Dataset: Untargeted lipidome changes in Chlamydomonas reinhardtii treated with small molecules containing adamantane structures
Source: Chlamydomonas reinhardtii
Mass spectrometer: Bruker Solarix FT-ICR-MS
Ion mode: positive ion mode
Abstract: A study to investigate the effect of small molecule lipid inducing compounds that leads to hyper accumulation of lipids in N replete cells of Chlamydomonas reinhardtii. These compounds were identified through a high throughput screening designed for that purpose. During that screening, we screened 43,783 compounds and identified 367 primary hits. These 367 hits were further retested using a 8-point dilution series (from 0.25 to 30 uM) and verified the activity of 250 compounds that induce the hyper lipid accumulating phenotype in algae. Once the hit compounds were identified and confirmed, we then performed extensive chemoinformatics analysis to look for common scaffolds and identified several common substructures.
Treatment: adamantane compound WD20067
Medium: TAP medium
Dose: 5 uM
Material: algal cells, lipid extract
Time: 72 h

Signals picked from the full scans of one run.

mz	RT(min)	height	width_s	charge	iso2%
823.655	27.75	9.4e6	14	-	-
782.640	27.76	1.8e8	13	1	14
782.542	27.76	3.1e7	12	1	14
1547.136	27.76	2.1e7	7	-	-
784.592	27.76	1.2e7	20	1	-
391.359	27.76	9.6e6	4	-	-
1547.329	27.77	9.7e7	10	1	60
391.330	27.77	5.7e7	17	2	-
850.750	27.77	2.3e7	14	1	20
1546.875	27.77	1.9e7	11	1	62
1549.216	27.77	1.4e7	14	1	-
1549.135	27.77	1.2e7	10	-	-
391.344	27.78	3.4e7	12	2	-
824.732	27.78	1.5e7	18	1	-
823.710	27.78	1.2e7	15	-	-
824.677	27.78	1.1e7	17	1	17
782.588	27.80	7.7e7	19	1	-
782.680	27.83	1.9e8	17	-	-
784.687	27.84	3.1e7	15	1	-
1645.020	27.87	1.3e7	12	1	56
734.538	27.92	2.3e7	10	1	-
874.679	27.93	3.1e7	15	1	-
874.759	27.93	2.9e7	15	1	-
848.669	27.93	2.0e7	15	1	-
874.614	27.93	1.8e7	13	1	-
437.352	27.93	1.0e7	14	2	-
848.746	27.94	2.2e7	8	1	-
848.609	27.94	1.2e7	13	1	-
748.571	28.04	9.6e6	20	1	17
711.560	28.08	1.9e7	5	-	-
734.520	28.10	1.7e7	25	1	-
710.480	28.12	2.2e7	32	1	12
710.550	28.13	3.6e7	7	1	-
710.580	28.15	4.7e7	35	1	11
245.541	28.15	1.0e7	5	-	-
762.494	28.17	2.6e7	159	-	-
184.149	28.19	1.0e7	5	-	-
737.573	28.21	8.9e7	13	-	-
876.750	28.21	2.9e7	10	1	-
381.281	28.21	1.9e7	88	1	-
355.270	28.21	1.5e7	35	2	-
876.629	28.21	1.1e7	17	1	-
763.497	28.23	1.3e7	159	-	-
850.736	28.24	3.2e7	12	1	-
850.624	28.24	1.1e7	17	1	19
762.585	28.25	6.8e7	73	1	-
876.697	28.25	2.5e7	15	1	-
850.688	28.26	2.6e7	16	1	18
736.686	28.27	1.4e7	4	-	-
368.313	28.28	4.7e7	5	-	-
710.527	28.29	6.9e7	30	1	11
763.615	28.29	1.8e7	29	-	-
710.435	28.30	1.7e7	29	-	-
355.282	28.30	1.1e7	33	2	-
710.552	28.33	4.0e7	15	1	13
762.547	28.34	9.3e7	48	1	12
381.295	28.34	1.5e7	48	2	-
762.443	28.36	2.4e7	40	1	13
794.620	28.37	2.3e7	61	-	-
184.154	28.38	1.8e7	11	-	-
1446.132	28.38	1.1e7	30	1	48
764.591	28.38	9.4e6	73	-	-
736.683	28.39	1.7e7	9	-	-
184.146	28.39	1.2e7	10	-	-
762.611	28.40	3.6e7	39	-	-
245.550	28.40	3.0e7	9	-	-
737.444	28.41	5.2e7	41	1	-
736.493	28.43	1.7e8	25	-	-
245.864	28.43	1.4e7	37	-	-
368.334	28.45	2.0e7	20	-	-
736.546	28.46	2.1e9	32	-	-
737.540	28.46	2.7e8	41	-	-
368.306	28.46	9.9e7	35	-	-
245.543	28.46	7.3e7	35	-	-
795.623	28.46	1.2e7	62	-	-
368.811	28.46	1.0e7	28	-	-
368.764	28.46	9.5e6	35	-	-
738.576	28.47	3.4e7	80	1	5
1032.878	28.48	4.2e7	13	1	31
1472.142	28.48	3.2e7	39	1	46
1032.770	28.48	3.2e7	12	1	32
1032.671	28.49	1.4e7	13	1	29
368.790	28.50	4.4e7	41	-	-
1006.865	28.51	5.0e7	12	1	28
1006.762	28.51	3.7e7	13	1	26
1006.575	28.51	1.0e7	13	1	24
1006.667	28.53	1.6e7	14	1	27
184.146	28.56	1.3e7	7	-	-
368.310	28.59	8.3e7	4	-	-
736.705	28.59	1.2e7	20	-	-
737.599	28.60	9.5e7	64	1	5
738.542	28.63	5.5e7	51	-	-
736.595	28.64	3.2e8	28	-	-
368.316	28.64	8.1e7	36	-	-
736.640	28.64	4.2e7	9	-	-
736.392	28.64	3.1e7	17	-	-
368.291	28.65	2.7e8	36	-	-
736.442	28.65	2.0e8	37	-	-
368.277	28.65	1.2e8	65	2	-
245.537	28.65	8.3e7	36	-	-
245.531	28.65	4.1e7	37	-	-
184.150	28.65	3.3e7	35	-	-
245.525	28.65	2.8e7	44	-	-
184.156	28.65	2.4e7	34	-	-
245.520	28.65	2.3e7	43	-	-
184.154	28.65	2.1e7	23	-	-
184.159	28.65	1.6e7	33	-	-
184.146	28.65	1.6e7	15	-	-
184.161	28.66	1.5e7	35	-	-
794.577	28.67	2.1e7	60	1	-
368.330	28.68	1.8e7	8	-	-
736.676	28.70	1.7e7	9	-	-
739.545	28.70	1.1e7	53	-	-
369.279	28.70	1.1e7	84	-	-
368.254	28.72	1.6e7	47	-	-
245.547	28.74	3.5e7	32	-	-
368.324	28.74	2.6e7	10	-	-
736.625	28.78	5.6e7	8	-	-
737.573	28.84	9.1e7	61	-	-
736.489	28.85	1.3e8	64	-	-
184.149	28.85	2.1e7	13	-	-
738.493	28.87	1.5e7	108	-	-
368.332	28.87	1.4e7	13	-	-
245.550	28.88	1.8e7	17	-	-
368.796	28.88	1.3e7	27	-	-
737.491	28.91	6.1e7	103	-	-
368.295	28.99	4.2e7	29	-	-
736.568	29.00	5.4e8	23	-	-
368.320	29.00	9.8e6	8	2	-
736.593	29.06	1.3e8	33	-	-
736.635	29.08	4.2e7	17	-	-
368.333	29.08	1.3e7	7	-	-
368.316	29.26	1.5e7	16	-	-
736.643	29.27	1.5e7	5	-	-
794.620	29.47	1.7e7	9	-	-
736.553	29.66	1.2e8	35	-	-
738.558	29.67	1.4e7	3	-	-
763.600	29.67	1.2e7	7	-	-
762.569	29.76	3.0e7	76	1	15
738.558	29.83	1.4e7	23	-	-
763.572	30.82	9.5e6	7	1	-
736.592	31.27	1.0e7	59	-	-
762.569	31.45	1.1e7	5	-	-
738.607	33.82	9.7e6	21	-	-
764.585	34.08	1.4e7	8	-	-
764.509	34.34	9.7e6	161	-	-
738.583	34.56	5.4e7	40	-	-
764.586	34.73	1.6e7	43	-	-
738.569	34.74	5.8e7	14	-	-
738.583	34.78	5.5e7	8	-	-
739.505	34.80	1.7e7	130	-	-
739.587	34.84	2.9e7	135	-	-
796.628	34.85	1.2e7	67	-	-
738.502	34.98	3.6e7	131	-	-
369.283	34.98	2.0e7	134	1	-
764.597	35.02	1.4e7	5	-	-
764.586	35.21	1.4e7	24	-	-
738.582	35.22	5.2e7	70	-	-
764.596	35.52	1.2e7	6	-	-
764.593	35.74	1.2e7	22	-	-
